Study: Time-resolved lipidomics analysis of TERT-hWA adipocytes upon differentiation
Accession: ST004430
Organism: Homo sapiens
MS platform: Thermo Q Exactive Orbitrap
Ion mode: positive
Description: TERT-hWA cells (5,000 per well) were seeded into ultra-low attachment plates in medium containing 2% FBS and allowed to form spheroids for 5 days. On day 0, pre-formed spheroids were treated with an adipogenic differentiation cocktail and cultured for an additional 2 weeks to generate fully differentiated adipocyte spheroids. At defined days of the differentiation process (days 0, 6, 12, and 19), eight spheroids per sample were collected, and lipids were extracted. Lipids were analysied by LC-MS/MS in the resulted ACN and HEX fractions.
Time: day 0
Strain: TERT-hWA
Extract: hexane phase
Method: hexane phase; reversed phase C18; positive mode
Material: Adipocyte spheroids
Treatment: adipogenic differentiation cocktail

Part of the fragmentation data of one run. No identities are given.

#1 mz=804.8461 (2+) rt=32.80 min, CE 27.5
158.9644 [269] | 226.9520 [999] | 294.9399 [61] | 362.9268 [354] | 430.9149 [386] | 498.9028 [155] | 566.8904 [86] | 634.8793 [31] | 702.8661 [44]

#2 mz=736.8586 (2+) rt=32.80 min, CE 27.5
158.9644 [303] | 226.9520 [999] | 227.9554 [39] | 228.7383 [42] | 294.9403 [106] | 362.9272 [374] | 430.9147 [270] | 498.9006 [49] | 566.8898 [50]

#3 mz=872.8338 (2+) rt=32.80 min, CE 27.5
158.9644 [342] | 226.9520 [999] | 227.9554 [31] | 228.7526 [48] | 294.9401 [60] | 362.9270 [459] | 430.9151 [461] | 498.9015 [171] | 566.8887 [126] | 634.8776 [97] | 702.8622 [35] | 770.8535 [30]

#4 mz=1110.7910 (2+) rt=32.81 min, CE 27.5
158.9644 [123] | 226.9520 [855] | 294.9397 [143] | 362.9270 [882] | 430.9150 [999] | 498.9027 [264] | 566.8900 [163] | 634.8782 [73] | 702.8660 [65]

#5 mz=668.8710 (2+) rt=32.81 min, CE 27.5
97.0055 [99] | 97.0090 [153] | 103.8799 [32] | 158.9645 [377] | 226.9519 [999] | 229.2386 [78] | 294.9395 [59] | 304.6637 [32] | 321.5760 [36] | 362.9272 [270] | 374.9543 [35] | 378.3688 [34] | 430.9156 [188] | 498.9038 [50] | 612.0428 [39] | 640.8779 [43] | 655.6945 [38] | 900.7222 [40] | 916.0726 [42] | 947.7085 [39] | 988.8270 [40]

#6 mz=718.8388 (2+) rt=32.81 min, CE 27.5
106.9511 [99] | 158.9644 [46] | 174.9385 [119] | 226.9519 [329] | 229.0618 [43] | 242.9260 [999] | 310.9135 [81] | 362.9269 [48] | 378.9012 [99]

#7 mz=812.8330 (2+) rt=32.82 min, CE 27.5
130.0575 [48] | 131.6266 [43] | 147.9382 [49] | 158.9643 [301] | 174.9384 [118] | 226.9519 [999] | 237.4625 [49] | 241.8723 [45] | 242.9258 [408] | 270.2417 [52] | 274.4932 [49] | 294.9396 [86] | 362.9268 [421] | 378.9017 [159] | 413.3385 [61] | 414.5372 [58] | 430.9156 [406] | 446.8900 [160] | 498.9059 [104] | 539.4734 [59] | 566.8909 [133] | 581.5898 [67] | 734.6064 [59] | 766.5407 [54] | 862.9998 [98] | 1589.1917 [58] | 1599.4563 [61]

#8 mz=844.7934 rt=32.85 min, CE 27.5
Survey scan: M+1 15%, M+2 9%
90.9774 [179] | 97.0080 [157] | 141.9630 [40] | 158.9646 [162] | 226.9520 [148] | 229.8096 [48] | 232.8974 [92] | 232.9086 [160] | 236.9990 [48] | 242.9253 [60] | 300.8959 [999] | 336.1307 [46] | 368.8837 [692] | 392.1163 [55] | 436.8717 [501] | 471.5677 [56] | 484.5392 [59] | 504.8586 [118] | 524.7574 [54]

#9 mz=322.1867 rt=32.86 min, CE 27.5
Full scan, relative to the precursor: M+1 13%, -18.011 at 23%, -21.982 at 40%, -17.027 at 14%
97.0058 [999] | 97.0090 [592] | 157.0499 [295] | 187.0970 [263] | 224.1702 [257]

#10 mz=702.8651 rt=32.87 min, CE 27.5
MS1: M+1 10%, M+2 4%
90.9771 [122] | 97.0066 [41] | 158.9645 [193] | 226.9520 [999] | 362.9265 [42]

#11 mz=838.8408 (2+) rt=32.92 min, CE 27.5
158.9645 [89] | 226.9520 [999] | 294.9397 [95] | 362.8655 [31] | 362.9270 [521] | 430.8542 [48] | 430.9145 [250] | 498.8414 [32]

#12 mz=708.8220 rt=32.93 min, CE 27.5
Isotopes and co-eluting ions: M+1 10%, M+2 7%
66.0059 [457] | 90.9773 [62] | 97.0055 [46] | 97.0081 [84] | 226.0333 [41] | 226.9519 [46] | 232.9082 [440] | 288.9221 [41] | 300.8960 [999] | 311.0668 [37] | 323.3378 [38] | 338.0349 [36] | 368.8838 [404] | 436.8699 [159]

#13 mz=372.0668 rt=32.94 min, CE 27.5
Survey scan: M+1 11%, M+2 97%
90.9773 [999] | 97.0066 [772] | 98.9848 [538] | 103.0395 [422] | 112.9843 [251] | 158.9367 [263] | 174.9929 [540] | 205.1028 [234] | 338.8798 [229]

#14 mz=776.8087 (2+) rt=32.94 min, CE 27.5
158.9640 [84] | 164.9205 [35] | 226.9524 [138] | 232.8975 [49] | 232.9084 [201] | 242.9253 [52] | 288.9223 [66] | 300.8960 [999] | 368.8835 [842] | 436.8095 [42] | 436.8714 [708] | 504.7975 [59] | 504.8583 [198] | 714.7792 [42] | 852.5376 [32] | 1302.0874 [38] | 1336.5874 [30] | 1450.7673 [32]

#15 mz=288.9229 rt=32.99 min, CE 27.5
66.0724 [221] | 90.9774 [999] | 97.0058 [36] | 97.0089 [35] | 220.9352 [191]

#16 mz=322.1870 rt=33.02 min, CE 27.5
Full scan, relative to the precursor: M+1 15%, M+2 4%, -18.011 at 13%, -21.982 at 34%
68.0671 [261] | 97.0065 [894] | 99.1299 [286] | 180.8952 [999] | 187.0968 [403] | 235.0238 [295] | 266.7267 [288]

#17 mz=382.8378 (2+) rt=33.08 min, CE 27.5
66.4110 [55] | 66.4136 [233] | 66.4149 [57] | 68.2754 [34] | 68.7710 [31] | 73.1908 [30] | 96.8923 [31] | 97.0079 [99] | 99.3828 [32] | 100.8689 [37] | 114.7971 [32] | 123.3102 [33] | 127.5567 [38] | 142.9387 [38] | 149.7655 [34] | 157.5124 [33] | 164.9210 [999] | 197.8167 [39] | 211.2235 [37] | 243.6802 [33] | 284.8702 [235] | 396.7939 [35] | 448.5887 [32] | 449.3392 [32] | 502.0650 [36] | 567.8215 [39] | 583.4324 [34] | 745.2294 [36]

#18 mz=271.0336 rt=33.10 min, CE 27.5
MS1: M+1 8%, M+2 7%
62.9006 [328] | 97.0079 [991] | 135.0033 [999] | 141.9239 [354] | 146.8785 [346] | 210.0466 [340] | 225.0500 [390] | 242.8319 [349] | 251.1676 [381] | 255.1232 [324]

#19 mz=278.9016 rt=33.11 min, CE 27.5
57.0708 [62] | 80.9486 [173] | 97.0076 [81] | 149.0237 [570] | 158.9128 [49] | 164.9209 [999] | 167.0344 [43] | 180.8950 [37] | 191.0707 [58] | 209.0813 [105]

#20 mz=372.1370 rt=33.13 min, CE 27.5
90.9773 [771] | 97.0060 [561] | 97.0087 [726] | 98.9847 [819] | 105.0431 [354] | 160.0853 [278] | 174.9928 [999] | 212.8989 [329] | 228.7802 [343] | 293.9933 [341] | 294.8797 [419] | 298.7622 [297] | 327.0795 [596]

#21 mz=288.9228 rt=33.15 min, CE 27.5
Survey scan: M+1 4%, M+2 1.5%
90.9773 [999] | 220.9349 [187]

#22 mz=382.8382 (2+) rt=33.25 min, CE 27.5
66.3207 [183] | 97.0058 [40] | 142.9392 [35] | 164.9209 [999] | 284.8705 [218]

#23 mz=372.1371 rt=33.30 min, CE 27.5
57.9651 [255] | 90.9774 [620] | 97.0074 [923] | 98.9848 [999] | 135.0808 [264] | 148.8633 [271] | 174.9923 [543] | 195.8493 [306] | 251.0001 [624]

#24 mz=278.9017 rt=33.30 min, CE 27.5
57.0708 [117] | 80.9486 [285] | 90.9775 [50] | 97.0077 [74] | 149.0236 [619] | 158.9131 [42] | 164.9209 [999] | 180.8949 [52] | 191.0709 [68] | 209.0813 [102] | 219.0576 [34]

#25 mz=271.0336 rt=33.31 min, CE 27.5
61.9048 [382] | 86.9259 [382] | 97.0072 [999] | 109.0429 [378] | 129.1599 [412] | 131.0984 [411] | 135.0033 [767] | 159.0207 [654] | 164.9211 [675]

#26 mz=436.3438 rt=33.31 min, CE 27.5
53.9450 [36] | 59.0665 [44] | 59.9019 [41] | 90.9774 [56] | 97.0074 [135] | 97.0648 [41] | 135.9799 [41] | 149.0238 [55] | 164.9209 [736] | 191.0709 [44] | 220.9347 [47] | 232.9085 [999] | 249.1035 [47] | 294.3528 [41] | 300.8358 [90] | 300.8958 [143] | 318.8468 [229] | 360.8935 [151] | 367.0428 [41] | 368.8225 [499] | 373.9892 [40]

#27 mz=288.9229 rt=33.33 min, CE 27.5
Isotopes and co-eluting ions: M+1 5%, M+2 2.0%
90.9773 [999] | 97.0073 [31] | 220.9351 [143]

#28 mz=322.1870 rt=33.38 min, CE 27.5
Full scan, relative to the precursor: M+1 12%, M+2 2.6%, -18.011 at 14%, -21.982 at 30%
65.9459 [150] | 65.9475 [999] | 97.0060 [200] | 97.0091 [173] | 143.9643 [85] | 157.0500 [115] | 164.9211 [116] | 176.0803 [71] | 180.8948 [185] | 187.0970 [115] | 202.0842 [89] | 209.0069 [72] | 233.1623 [106] | 284.8108 [91]

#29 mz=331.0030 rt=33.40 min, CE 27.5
56.9566 [63] | 80.9486 [239] | 97.0058 [77] | 97.0086 [135] | 98.9848 [999] | 159.0421 [263] | 174.9931 [73] | 176.9895 [137] | 290.7436 [62] | 302.8682 [216]

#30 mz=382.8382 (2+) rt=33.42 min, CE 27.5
66.0369 [132] | 66.0389 [78] | 97.0079 [72] | 142.9389 [61] | 164.9209 [999] | 262.8887 [35] | 284.8704 [242]
